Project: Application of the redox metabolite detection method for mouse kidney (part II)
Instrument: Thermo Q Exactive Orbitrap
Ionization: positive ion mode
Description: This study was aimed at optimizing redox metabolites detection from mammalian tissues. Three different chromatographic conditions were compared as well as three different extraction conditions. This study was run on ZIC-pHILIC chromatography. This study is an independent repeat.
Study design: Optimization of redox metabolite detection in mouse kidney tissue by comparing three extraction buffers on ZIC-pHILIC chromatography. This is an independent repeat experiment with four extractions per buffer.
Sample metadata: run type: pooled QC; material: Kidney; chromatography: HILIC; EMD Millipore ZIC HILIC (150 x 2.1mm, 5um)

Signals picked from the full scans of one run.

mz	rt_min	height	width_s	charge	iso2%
340.882	19.84	1.3e6	39	1	-
380.874	19.84	9.6e5	36	-	-
424.864	19.84	4.3e5	36	-	-
486.838	19.84	4.3e5	36	-	-
402.882	19.84	4.2e5	36	-	-
296.918	19.84	3.8e5	43	-	-
144.927	20.11	1.8e6	9	-	-
250.891	20.11	7.5e5	17	-	-
290.884	20.11	4.9e5	15	-	-
184.920	20.14	4.4e5	26	-	-
144.927	20.19	2.0e6	6	-	-
160.901	20.21	1.3e6	8	-	-
266.865	20.26	5.1e5	50	-	-
200.894	20.31	4.6e5	50	-	-
160.901	20.44	2.2e6	16	-	-
282.839	20.54	5.5e5	41	-	-
162.899	20.54	3.4e5	45	-	-
298.813	20.59	4.6e5	32	-	-
216.868	20.64	4.2e5	36	-	-
178.873	20.64	3.4e5	30	-	-
176.875	20.66	1.6e6	32	-	-
94.930	20.66	4.4e5	36	-	-
